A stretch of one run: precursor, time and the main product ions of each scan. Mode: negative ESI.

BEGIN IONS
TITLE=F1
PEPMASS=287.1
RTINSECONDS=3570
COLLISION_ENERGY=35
100.8 6
112.8 7
125.0 37
141.0 7
143.1 10
161.0 26
167.0 8
178.9 16
185.2 11
197.1 6
207.1 13
219.1 6
227.1 7
229.1 7
241.0 13
243.1 26
251.2 7
257.2 6
267.4 5
269.2 100
272.3 47
278.3 5
END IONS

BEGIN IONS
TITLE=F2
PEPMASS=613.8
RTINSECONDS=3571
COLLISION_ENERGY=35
338.2 23
362.2 23
363.3 23
433.2 50
435.3 20
439.2 25
451.5 32
471.2 31
510.5 23
524.0 22
532.7 20
546.5 21
554.0 100
555.4 29
567.3 52
570.2 48
577.9 41
589.9 28
594.7 41
595.8 92
596.4 57
613.4 26
END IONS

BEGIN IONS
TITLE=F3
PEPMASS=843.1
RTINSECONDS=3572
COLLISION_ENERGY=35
311.3 56
382.2 27
471.4 52
485.2 43
535.4 22
598.5 13
606.5 28
623.2 43
642.6 46
663.1 34
696.2 34
711.6 48
725.3 24
729.5 39
756.3 21
763.5 65
775.0 13
787.7 100
796.6 67
798.4 53
824.2 24
825.7 58
END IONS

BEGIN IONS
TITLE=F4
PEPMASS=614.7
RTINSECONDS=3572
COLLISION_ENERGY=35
283.9 23
358.6 21
360.4 29
373.9 28
390.9 45
417.1 27
434.1 23
453.1 21
502.2 33
509.2 39
516.4 48
524.1 42
529.3 33
540.3 20
552.4 37
553.6 25
563.2 21
565.8 21
570.7 100
571.6 36
585.2 23
596.1 24
END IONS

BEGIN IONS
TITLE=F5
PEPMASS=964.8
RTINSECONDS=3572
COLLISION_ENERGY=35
838.9 4
866.2 3
890.0 17
903.7 15
904.4 12
920.0 100
928.8 7
931.5 16
937.8 8
END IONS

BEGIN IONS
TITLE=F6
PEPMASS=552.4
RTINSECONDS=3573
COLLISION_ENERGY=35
193.3 23
288.9 39
302.1 22
349.3 93
375.2 33
394.4 36
402.3 50
407.3 22
447.5 43
449.2 22
452.3 84
462.2 82
478.6 46
493.2 60
505.8 47
508.2 35
516.8 100
523.7 43
534.6 44
535.3 71
537.3 55
542.8 20
END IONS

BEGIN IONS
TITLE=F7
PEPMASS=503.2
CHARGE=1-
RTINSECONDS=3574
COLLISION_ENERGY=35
161.1 59
179.0 35
221.1 22
262.9 10
281.0 16
323.0 100
341.3 57
347.5 17
383.4 12
409.5 29
411.3 12
413.4 13
421.5 13
437.2 11
444.2 10
445.2 14
457.3 41
459.2 39
473.3 53
484.7 21
485.4 18
486.7 10
END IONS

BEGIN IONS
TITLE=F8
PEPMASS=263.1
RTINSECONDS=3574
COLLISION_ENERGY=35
101.0 3
111.0 5
121.0 7
153.1 39
161.1 30
173.2 3
184.4 3
201.1 24
204.2 6
219.2 89
233.2 100
235.2 2
244.3 12
245.3 19
247.1 2
END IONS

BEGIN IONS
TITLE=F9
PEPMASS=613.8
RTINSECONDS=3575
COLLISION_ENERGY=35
253.3 26
307.8 45
373.2 26
387.1 50
403.7 24
433.1 77
448.1 27
452.5 66
478.3 38
489.3 30
495.2 24
523.5 27
551.4 57
552.3 26
565.5 39
567.4 62
582.9 58
584.4 26
591.4 26
593.2 23
595.2 100
596.1 63
END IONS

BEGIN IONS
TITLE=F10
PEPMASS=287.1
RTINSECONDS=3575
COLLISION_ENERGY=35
100.9 11
125.0 28
143.1 31
161.0 14
167.0 6
173.0 5
179.1 24
197.2 5
207.3 6
209.2 7
214.9 6
225.1 15
227.1 6
241.0 5
243.0 29
251.1 7
253.2 5
257.2 7
259.4 22
267.3 5
269.2 100
272.2 31
END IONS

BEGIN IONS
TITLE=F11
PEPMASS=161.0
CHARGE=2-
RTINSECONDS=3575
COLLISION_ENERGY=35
58.8 10
70.8 2
73.0 8
74.9 4
82.9 20
85.0 6
86.9 5
88.9 15
96.9 9
99.0 4
100.9 42
112.9 100
115.0 6
116.9 8
124.9 5
130.9 36
133.1 5
143.0 47
END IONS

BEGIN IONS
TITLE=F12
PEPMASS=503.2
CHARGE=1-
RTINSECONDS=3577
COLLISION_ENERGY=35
161.0 70
179.1 38
221.1 46
281.0 20
315.1 14
323.2 100
341.2 46
357.2 16
385.6 30
409.6 55
413.2 21
415.5 17
443.2 14
455.6 46
457.3 48
458.2 19
459.4 48
467.3 27
473.4 64
483.2 15
485.1 48
486.0 17
END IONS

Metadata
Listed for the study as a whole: food metagenome, blank sample
Acquired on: LTQ-FT (Thermo Fisher Scientific)
Run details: organism: food metagenome; food: Honey
Title: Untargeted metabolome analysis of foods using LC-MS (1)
